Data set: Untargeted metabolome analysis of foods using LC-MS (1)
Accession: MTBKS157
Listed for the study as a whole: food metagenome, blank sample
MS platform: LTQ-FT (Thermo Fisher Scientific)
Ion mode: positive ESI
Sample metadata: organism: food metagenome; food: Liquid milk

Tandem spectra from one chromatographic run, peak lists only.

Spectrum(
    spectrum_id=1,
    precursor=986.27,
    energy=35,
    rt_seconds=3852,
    peakList={441.195: 72, 624.711: 97, 742.284: 94, 743.386: 100, 800.955: 49, 828.286: 58, 893.632: 12, 897.114: 30, 898.338: 14, 907.616: 18, 908.391: 46, 959.587: 93}
)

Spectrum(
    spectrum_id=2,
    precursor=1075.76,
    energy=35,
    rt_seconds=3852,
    peakList={860.500: 70, 955.007: 100, 1038.309: 59, 1042.976: 27, 1048.225: 50}
)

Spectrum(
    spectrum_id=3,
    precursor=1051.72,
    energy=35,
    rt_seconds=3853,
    peakList={296.638: 36, 919.516: 100, 970.753: 54, 980.685: 40}
)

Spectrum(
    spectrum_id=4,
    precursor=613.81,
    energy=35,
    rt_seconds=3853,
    peakList={295.016: 44, 355.240: 37, 455.504: 31, 506.815: 15, 554.931: 13, 592.105: 100, 595.134: 28, 604.535: 10}
)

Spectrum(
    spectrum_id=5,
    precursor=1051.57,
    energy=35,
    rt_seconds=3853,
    peakList={631.491: 28, 873.314: 100}
)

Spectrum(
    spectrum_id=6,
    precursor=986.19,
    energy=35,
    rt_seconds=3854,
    peakList={638.150: 9, 742.574: 20, 864.549: 86, 940.279: 100, 941.448: 9}
)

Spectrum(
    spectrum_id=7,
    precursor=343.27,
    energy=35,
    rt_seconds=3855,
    peakList={325.254: 100}
)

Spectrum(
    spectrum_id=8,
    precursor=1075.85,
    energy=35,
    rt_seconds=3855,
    peakList={738.271: 37, 876.715: 50, 878.088: 100, 988.139: 15}
)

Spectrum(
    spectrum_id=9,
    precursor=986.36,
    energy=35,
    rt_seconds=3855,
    peakList={519.410: 19, 792.828: 32, 900.840: 47, 921.652: 4, 928.911: 52, 940.242: 5, 941.302: 49, 941.918: 68, 947.115: 48, 952.901: 48, 958.252: 29, 963.350: 4, 965.535: 100, 967.530: 7, 969.724: 10}
)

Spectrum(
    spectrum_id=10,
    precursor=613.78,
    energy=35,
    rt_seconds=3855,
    peakList={338.892: 92, 498.121: 65, 523.025: 55, 527.396: 68, 550.000: 100, 577.214: 39, 595.303: 34, 596.289: 16, 612.120: 18}
)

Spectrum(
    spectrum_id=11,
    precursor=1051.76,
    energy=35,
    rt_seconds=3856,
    peakList={857.544: 38, 939.316: 51, 1009.930: 100}
)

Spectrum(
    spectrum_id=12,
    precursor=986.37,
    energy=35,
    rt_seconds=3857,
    peakList={548.532: 20, 588.401: 4, 645.445: 5, 668.662: 13, 720.618: 9, 733.512: 15, 742.277: 26, 753.959: 15, 791.914: 5, 820.242: 10, 857.593: 51, 875.465: 61, 885.579: 41, 896.668: 8, 898.986: 33, 919.733: 27, 945.454: 19, 947.543: 100, 949.470: 37}
)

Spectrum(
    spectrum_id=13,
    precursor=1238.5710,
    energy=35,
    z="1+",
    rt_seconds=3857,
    peakList={462.541: 18, 477.295: 7, 561.361: 15, 597.404: 15, 606.416: 6, 624.300: 23, 723.307: 9, 931.608: 100, 1039.734: 19, 1162.977: 11, 1217.246: 10, 1220.728: 8}
)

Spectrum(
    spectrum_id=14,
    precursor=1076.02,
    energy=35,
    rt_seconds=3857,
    peakList={704.570: 19, 936.747: 27, 1016.432: 82, 1054.739: 100}
)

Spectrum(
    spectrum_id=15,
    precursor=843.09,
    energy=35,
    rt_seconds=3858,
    peakList={297.303: 14, 374.215: 15, 375.305: 5, 480.210: 4, 546.330: 15, 711.926: 5, 713.514: 8, 770.274: 26, 809.254: 28, 821.485: 30, 824.926: 10, 826.552: 100, 827.905: 7, 828.815: 11, 830.710: 5}
)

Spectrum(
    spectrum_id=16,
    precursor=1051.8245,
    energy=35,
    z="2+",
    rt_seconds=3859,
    peakList={1846.532: 8, 1874.021: 9, 1903.036: 19, 1904.822: 8, 1917.337: 12, 1927.548: 25, 1938.469: 8, 1943.346: 7, 1955.781: 21, 1958.147: 6, 1963.581: 6, 1964.185: 46, 1967.066: 38, 1969.992: 10, 1971.438: 23, 1977.389: 42, 1986.499: 6, 1987.801: 6, 1990.132: 7, 1991.997: 100, 1996.361: 47, 1998.064: 35}
)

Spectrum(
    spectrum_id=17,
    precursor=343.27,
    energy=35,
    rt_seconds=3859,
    peakList={325.338: 100}
)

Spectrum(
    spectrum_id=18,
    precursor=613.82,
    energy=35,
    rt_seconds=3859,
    peakList={377.369: 100, 500.548: 56, 554.478: 61}
)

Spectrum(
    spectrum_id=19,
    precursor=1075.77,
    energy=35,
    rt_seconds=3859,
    peakList={329.503: 95, 498.419: 100, 691.213: 40}
)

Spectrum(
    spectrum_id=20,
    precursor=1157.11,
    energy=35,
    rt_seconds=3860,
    peakList={654.823: 11, 824.541: 27, 985.736: 18, 1076.528: 41, 1093.927: 42, 1094.907: 19, 1095.758: 7, 1122.801: 100, 1125.788: 21}
)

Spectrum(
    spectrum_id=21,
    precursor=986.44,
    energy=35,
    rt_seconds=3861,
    peakList={341.045: 7, 531.575: 15, 548.655: 17, 673.292: 16, 710.220: 13, 825.567: 22, 846.587: 8, 850.484: 14, 871.135: 16, 877.712: 5, 895.416: 25, 919.713: 10, 922.669: 36, 937.157: 100, 938.062: 55, 943.543: 9, 944.545: 61, 945.602: 4, 946.226: 36, 948.140: 10, 958.292: 41, 969.920: 23}
)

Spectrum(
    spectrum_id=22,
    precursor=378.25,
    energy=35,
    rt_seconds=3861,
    peakList={123.024: 6, 128.937: 6, 136.903: 7, 139.056: 9, 146.978: 18, 153.028: 5, 155.022: 10, 165.136: 7, 174.936: 10, 181.130: 8, 231.079: 6, 248.055: 8, 265.292: 11, 288.320: 12, 296.148: 9, 318.233: 8, 332.234: 13, 335.326: 9, 343.147: 45, 360.212: 100, 361.105: 37, 369.717: 7}
)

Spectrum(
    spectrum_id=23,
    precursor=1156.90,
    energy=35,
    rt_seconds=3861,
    peakList={751.518: 15, 757.602: 41, 875.805: 9, 1115.489: 100}
)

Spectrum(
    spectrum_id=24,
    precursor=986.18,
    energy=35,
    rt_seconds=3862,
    peakList={407.053: 4, 497.426: 10, 565.385: 9, 846.106: 7, 865.601: 23, 898.734: 10, 936.321: 35, 965.721: 26, 966.462: 5, 969.667: 100, 970.970: 5}
)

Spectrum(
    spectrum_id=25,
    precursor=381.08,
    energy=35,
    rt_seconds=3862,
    peakList={222.876: 6, 237.179: 6, 268.277: 7, 274.856: 5, 278.979: 4, 291.244: 6, 315.963: 4, 321.398: 10, 331.171: 5, 335.391: 10, 363.127: 100}
)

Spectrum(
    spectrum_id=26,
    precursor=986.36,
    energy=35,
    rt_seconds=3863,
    peakList={626.526: 11, 711.944: 4, 720.770: 17, 725.676: 6, 742.286: 15, 782.066: 17, 796.414: 4, 797.770: 6, 802.824: 22, 857.459: 13, 916.349: 14, 938.427: 42, 939.523: 5, 941.950: 100, 947.108: 37, 949.613: 16, 959.972: 13}
)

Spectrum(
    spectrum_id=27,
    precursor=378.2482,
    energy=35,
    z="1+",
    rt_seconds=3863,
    peakList={112.947: 12, 138.996: 15, 145.123: 15, 148.904: 16, 151.084: 31, 152.980: 15, 161.061: 24, 167.079: 15, 193.112: 16, 203.066: 14, 207.227: 23, 216.914: 13, 221.160: 15, 235.130: 13, 251.223: 11, 288.952: 15, 320.212: 13, 329.334: 16, 342.797: 40, 360.077: 100, 361.095: 97, 368.835: 15}
)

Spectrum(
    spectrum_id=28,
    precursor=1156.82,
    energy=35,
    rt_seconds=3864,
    peakList={597.449: 96, 1018.598: 44, 1138.954: 100}
)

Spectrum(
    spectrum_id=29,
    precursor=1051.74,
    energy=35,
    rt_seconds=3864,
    peakList={433.185: 5, 437.169: 6, 759.404: 20, 947.051: 19, 956.586: 56, 968.761: 8, 973.945: 58, 1019.767: 100}
)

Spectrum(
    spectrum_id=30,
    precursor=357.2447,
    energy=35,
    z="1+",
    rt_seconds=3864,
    peakList={321.266: 6, 339.194: 100}
)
